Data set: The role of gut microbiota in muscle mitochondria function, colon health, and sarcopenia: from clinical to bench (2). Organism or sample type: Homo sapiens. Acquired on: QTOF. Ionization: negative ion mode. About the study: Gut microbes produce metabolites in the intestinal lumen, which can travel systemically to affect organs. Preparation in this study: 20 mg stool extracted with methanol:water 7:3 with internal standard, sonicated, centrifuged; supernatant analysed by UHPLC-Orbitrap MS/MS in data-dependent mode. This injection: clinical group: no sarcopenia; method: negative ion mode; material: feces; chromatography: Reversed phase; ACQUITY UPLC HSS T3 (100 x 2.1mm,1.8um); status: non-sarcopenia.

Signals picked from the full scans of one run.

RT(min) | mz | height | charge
1.23 | 333.075 | 1.2e3 | -
1.23 | 240.995 | 7.1e2 | -
1.23 | 206.021 | 5.3e2 | -
1.23 | 256.960 | 4.0e2 | -
1.24 | 147.976 | 4.0e2 | -
1.24 | 319.058 | 3.0e2 | -
1.24 | 99.009 | 1.6e3 | -
1.24 | 285.880 | 1.2e3 | -
1.24 | 261.053 | 6.0e2 | -
1.24 | 296.007 | 5.7e2 | -
1.24 | 265.078 | 5.5e2 | -
1.24 | 120.039 | 4.8e2 | -
1.24 | 116.018 | 4.4e2 | -
1.24 | 221.987 | 4.4e2 | -
1.24 | 271.924 | 4.2e2 | -
1.24 | 249.904 | 4.2e2 | -
1.24 | 175.971 | 4.1e2 | -
1.25 | 279.857 | 1.3e3 | -
1.25 | 147.067 | 6.3e2 | -
1.25 | 291.985 | 6.2e2 | -
1.25 | 164.058 | 5.5e2 | -
1.25 | 73.030 | 3.9e2 | -
1.25 | 210.940 | 3.8e2 | -
1.25 | 236.968 | 3.4e2 | -
1.26 | 277.861 | 1.5e3 | -
1.26 | 127.871 | 1.1e3 | -
1.26 | 243.881 | 1.1e3 | -
1.26 | 247.844 | 3.3e2 | -
1.26 | 272.928 | 2.9e2 | -
1.26 | 119.035 | 2.8e2 | -
1.27 | 144.066 | 4.1e2 | -
1.27 | 393.894 | 3.7e2 | -
1.27 | 206.997 | 3.7e2 | -
1.27 | 201.997 | 3.5e2 | -
1.27 | 219.012 | 3.2e2 | -
1.27 | 442.231 | 3.1e2 | -
1.28 | 151.887 | 4.2e2 | -
1.29 | 59.015 | 4.3e2 | -
1.29 | 102.056 | 4.1e2 | -
1.30 | 227.905 | 1.3e3 | -
1.30 | 202.072 | 1.1e3 | -
1.30 | 296.918 | 1.0e3 | -
1.30 | 191.002 | 9.9e2 | -
1.30 | 298.915 | 9.2e2 | -
1.30 | 229.902 | 4.8e2 | -
1.30 | 150.042 | 4.6e2 | -
1.30 | 214.019 | 4.2e2 | -
1.31 | 189.957 | 1.4e3 | -
1.32 | 282.084 | 5.1e2 | -
1.32 | 300.911 | 4.6e2 | -
1.32 | 201.124 | 4.6e2 | -
1.32 | 198.907 | 3.1e2 | -
1.33 | 203.997 | 7.2e2 | -
1.34 | 184.885 | 4.7e2 | -
1.34 | 119.037 | 3.8e2 | -
1.35 | 121.923 | 3.5e2 | -
1.35 | 201.025 | 2.7e2 | -
1.36 | 247.840 | 3.1e2 | -
1.36 | 514.892 | 2.7e2 | -
1.37 | 189.858 | 4.0e2 | -
1.37 | 304.151 | 3.7e2 | -
1.37 | 232.975 | 3.0e2 | -
1.37 | 1036.993 | 2.6e2 | -
1.38 | 243.895 | 4.9e2 | -
1.39 | 216.033 | 4.0e2 | -
1.39 | 185.875 | 3.4e2 | -
1.39 | 103.040 | 1.4e3 | -
1.40 | 81.954 | 2.9e2 | -
1.41 | 215.140 | 5.0e2 | -
1.41 | 223.063 | 3.0e2 | -
1.43 | 144.066 | 6.0e2 | -
1.43 | 115.041 | 4.8e2 | -
1.44 | 125.036 | 1.2e3 | -
1.44 | 251.078 | 6.0e2 | -
1.44 | 193.816 | 4.0e2 | -
1.44 | 955.970 | 2.5e2 | -
1.46 | 202.072 | 1.6e3 | -
1.46 | 280.028 | 8.1e2 | -
1.46 | 223.847 | 8.0e2 | -
1.46 | 319.908 | 2.9e2 | -
1.47 | 167.882 | 5.2e2 | -
1.47 | 321.903 | 3.6e2 | -
1.47 | 245.868 | 3.3e2 | -
1.48 | 180.053 | 1.3e3 | -
1.48 | 495.169 | 6.5e2 | -
1.48 | 243.898 | 6.3e2 | -
1.48 | 145.051 | 3.9e2 | -
1.48 | 254.949 | 3.0e2 | -
1.48 | 128.036 | 2.7e2 | -
1.48 | 196.048 | 8.8e2 | -
1.48 | 153.041 | 5.1e2 | -
1.48 | 267.937 | 3.2e2 | -
1.49 | 185.876 | 3.6e2 | -
1.49 | 983.989 | 2.8e2 | -
1.50 | 468.150 | 4.9e2 | -
1.50 | 180.831 | 2.6e2 | -
1.51 | 194.049 | 3.7e2 | -
1.51 | 514.893 | 2.9e2 | -
1.53 | 364.151 | 2.7e2 | -
1.53 | 179.039 | 4.6e2 | -
